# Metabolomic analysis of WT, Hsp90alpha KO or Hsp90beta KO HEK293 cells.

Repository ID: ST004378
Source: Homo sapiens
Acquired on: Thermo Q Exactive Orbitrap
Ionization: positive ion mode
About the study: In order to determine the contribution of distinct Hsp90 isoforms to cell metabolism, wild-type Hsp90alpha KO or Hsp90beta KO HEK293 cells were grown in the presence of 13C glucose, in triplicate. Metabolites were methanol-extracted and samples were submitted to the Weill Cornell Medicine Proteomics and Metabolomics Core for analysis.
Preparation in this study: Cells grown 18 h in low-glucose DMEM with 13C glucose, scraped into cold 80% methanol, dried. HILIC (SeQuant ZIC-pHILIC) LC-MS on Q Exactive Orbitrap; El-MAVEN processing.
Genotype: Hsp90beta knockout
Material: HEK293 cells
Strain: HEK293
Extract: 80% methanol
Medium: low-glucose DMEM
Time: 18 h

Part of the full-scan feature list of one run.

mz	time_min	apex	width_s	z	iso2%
294.094	11.38	1.6e6	15	-	-
148.067	11.38	1.3e6	14	-	-
288.074	11.38	7.3e5	13	1	-
148.069	11.38	6.1e5	18	-	-
499.142	11.38	3.3e5	13	1	-
83.060	11.40	2.2e6	12	-	-
144.065	11.40	3.3e5	18	-	-
162.076	11.44	2.3e6	17	1	-
81.045	11.44	9.6e5	12	-	-
124.087	11.46	5.2e5	365	1	-
768.121	11.52	4.1e5	17	1	13
285.119	11.54	7.4e5	15	1	-
80.049	11.54	4.8e5	10	-	-
88.039	11.58	5.4e5	14	1	-
134.045	11.60	1.3e7	13	1	6
130.159	11.60	2.2e6	13	-	-
147.076	11.62	2.0e6	45	1	-
84.044	11.62	9.8e5	11	-	-
81.045	11.62	8.7e5	27	-	-
156.077	11.64	2.3e6	37	1	-
233.077	11.64	5.9e5	12	-	-
219.097	11.64	5.3e5	11	1	-
255.058	11.66	8.6e5	11	1	-
249.108	11.66	6.1e5	11	1	8
476.164	11.68	9.2e5	13	-	-
212.053	11.70	2.7e6	11	1	5
285.069	11.70	6.5e5	11	1	11
470.143	11.70	5.1e5	13	1	-
190.071	11.70	4.4e5	12	1	-
263.087	11.70	4.0e5	12	1	15
271.103	11.72	8.3e5	14	1	-
316.133	11.78	1.4e6	16	1	10
310.113	11.78	6.7e5	18	1	10
290.145	11.78	3.5e5	12	1	-
239.069	11.82	1.6e6	13	1	6
304.161	11.82	4.6e5	12	1	-
209.059	11.84	4.1e5	13	1	-
245.056	11.86	4.4e6	10	1	4
223.074	11.90	4.1e7	11	1	5
134.027	11.90	1.3e6	12	1	5
226.084	11.90	7.2e5	11	1	5
445.141	11.90	6.8e5	9	1	9
276.119	11.90	6.2e5	15	1	5
80.049	11.92	4.7e5	9	-	-
456.092	11.92	3.5e5	7	1	-
434.110	11.96	3.2e6	10	1	3
205.082	11.96	5.2e5	26	1	-
445.060	11.96	5.0e5	12	1	-
519.126	11.96	3.3e5	18	1	-
645.145	11.98	7.1e5	8	1	6
234.025	11.98	6.6e5	26	1	-
104.070	11.98	5.9e5	64	-	-
125.071	11.98	5.4e5	334	-	-
147.076	12.00	1.1e6	19	-	-
132.102	12.00	6.9e5	10	-	-
264.039	12.02	1.5e6	24	1	-
81.045	12.02	7.4e5	11	-	-
118.086	12.02	5.8e5	342	-	-
80.049	12.02	4.8e5	18	-	-
83.060	12.04	2.2e6	43	-	-
395.109	12.04	7.4e5	17	1	-
176.055	12.04	5.9e5	23	1	-
74.096	12.04	5.7e5	35	-	-
634.114	12.06	3.9e6	11	1	4
213.040	12.06	1.5e6	13	-	-
845.149	12.06	1.4e6	11	1	6
130.050	12.06	1.0e6	62	-	-
195.016	12.06	5.8e5	14	-	-
343.112	12.06	4.6e5	10	1	-
212.043	12.08	1.3e8	13	1	1
423.078	12.08	1.4e7	13	1	2
132.077	12.08	5.7e6	13	1	1
114.066	12.08	8.1e5	20	-	-
123.055	12.10	4.5e5	326	-	-
194.032	12.10	4.0e5	13	-	-
130.159	12.12	2.2e6	28	-	-
325.043	12.12	6.3e5	13	1	-
330.059	12.12	4.7e5	13	1	-
850.107	12.12	4.6e5	12	1	19
639.072	12.14	1.0e6	16	1	14
262.103	12.14	3.3e5	20	1	-
263.123	12.14	3.2e5	13	1	-
433.053	12.18	1.8e6	18	1	-
431.046	12.18	6.5e5	18	1	-
293.097	12.18	4.1e5	16	1	-
428.036	12.20	7.3e6	18	1	11
625.115	12.22	1.0e6	13	1	12
819.123	12.22	5.8e5	11	1	17
242.642	12.24	7.3e5	13	2	-
81.045	12.24	6.6e5	7	-	-
613.105	12.26	6.9e5	14	-	-
249.054	12.26	4.1e5	10	-	-
608.088	12.28	2.9e6	14	1	13
614.108	12.28	5.5e5	14	1	30
204.087	12.30	1.5e7	12	1	1
186.076	12.30	4.2e6	12	1	1
210.107	12.30	2.8e6	12	1	8
138.055	12.30	2.4e6	12	1	2
192.096	12.30	7.9e5	12	-	-
144.065	12.30	7.7e5	13	1	-
168.065	12.30	6.5e5	12	1	-
706.065	12.30	5.6e5	11	1	15
422.035	12.30	3.6e5	17	-	-
207.097	12.30	3.4e5	12	-	-
143.072	12.30	3.3e5	12	-	-
130.159	12.32	2.3e6	23	-	-
126.055	12.32	4.2e5	21	1	-
191.066	12.36	1.3e6	13	1	-
248.087	12.36	4.5e5	15	1	-
102.128	12.38	4.3e6	41	-	-
196.961	12.38	4.6e5	22	-	-
140.011	12.40	3.8e5	22	-	-
416.860	12.44	9.2e5	27	1	3
102.128	12.47	4.3e6	7	-	-
433.887	12.47	4.6e5	30	-	-
192.032	12.49	2.3e6	16	1	4
195.042	12.49	1.1e6	15	1	4
324.059	12.49	1.1e6	15	1	12
329.075	12.49	3.6e5	15	-	-
249.046	12.59	3.4e5	20	-	-
291.129	12.61	5.5e5	14	1	9
120.065	12.63	5.7e5	38	-	-
410.122	12.65	5.3e5	13	1	-
438.842	12.69	4.9e5	36	-	-
243.074	12.71	7.6e5	27	1	-
142.948	12.82	3.7e5	32	-	-
189.026	12.97	5.5e5	13	-	-
186.016	12.99	2.5e6	13	1	1
207.998	12.99	6.3e5	11	1	-
529.986	13.12	3.9e5	12	1	10
83.060	13.16	1.6e6	27	-	-
364.065	13.18	3.8e5	16	1	19
627.948	13.24	3.9e5	22	1	21
508.003	13.26	1.3e7	19	1	11
511.013	13.26	1.1e6	19	1	-
222.055	13.26	9.5e5	21	1	-
525.029	13.26	7.8e5	19	1	13
576.015	13.26	3.8e5	16	1	17
595.125	13.26	3.3e5	16	1	9
513.019	13.28	3.2e6	19	1	5
570.998	13.28	1.6e6	16	1	18
181.028	13.28	1.5e6	21	1	-
136.062	13.28	1.4e6	26	1	-
529.970	13.28	7.6e5	15	1	15
590.108	13.28	4.6e5	17	1	-
206.077	13.30	3.8e5	27	-	-
410.026	13.47	7.2e5	18	-	-
422.035	13.49	2.0e6	16	1	-
405.009	13.49	9.5e5	18	1	30
424.042	13.49	6.3e5	16	-	-
427.052	13.51	1.6e6	16	1	6
425.046	13.51	5.2e5	16	1	-
277.103	13.51	3.6e5	16	1	-
340.081	13.55	8.3e5	20	1	4
248.076	13.70	8.4e5	24	1	10
409.042	13.74	5.6e5	16	1	-
404.025	13.76	1.8e6	16	1	13
613.159	13.80	9.7e6	16	1	10
635.141	13.84	7.0e5	23	1	-
305.097	14.10	4.7e6	14	1	3
74.096	14.10	6.0e5	164	-	-
277.103	14.10	5.8e5	14	1	8
631.170	14.10	5.4e5	9	1	8
327.079	14.12	1.8e6	15	1	3
148.060	14.12	1.0e6	18	1	-
102.128	14.18	4.7e6	10	-	-
133.097	14.18	1.2e6	18	1	-
116.071	14.18	4.3e5	42	1	-
263.087	14.25	2.2e6	13	1	4
285.069	14.25	5.4e5	10	1	4
245.077	14.25	5.0e5	13	1	4
102.128	14.27	4.7e6	24	1	-
249.071	14.36	1.4e6	14	1	2
444.031	14.42	8.2e5	18	1	23
449.048	14.42	5.3e5	18	1	5
502.002	14.51	2.1e6	18	1	-
507.019	14.51	1.8e6	18	1	6
484.975	14.51	9.8e5	18	1	-
489.992	14.51	8.0e5	18	1	6
504.008	14.51	7.0e5	18	-	-
505.012	14.51	6.0e5	18	1	-
486.982	14.51	3.2e5	18	-	-
483.991	14.76	1.6e6	19	1	14
489.008	14.76	4.8e5	19	1	5
102.128	14.85	4.6e6	5	-	-
102.128	15.04	4.8e6	17	1	-
102.128	15.15	5.1e6	15	-	-
147.113	15.26	1.8e7	18	1	1
130.086	15.26	6.2e6	18	1	-
148.116	15.26	1.3e6	18	1	-
169.095	15.26	8.0e5	22	1	-
129.102	15.26	4.3e5	22	1	-
424.101	15.34	7.3e5	15	1	8
102.128	15.43	5.1e6	24	-	-
523.997	15.54	1.1e6	19	1	23
529.014	15.54	7.6e5	19	1	6
83.060	15.64	1.0e6	131	-	-
175.119	15.69	2.5e7	22	1	-
176.116	15.69	3.6e5	22	1	-
197.101	15.75	7.0e5	21	1	-
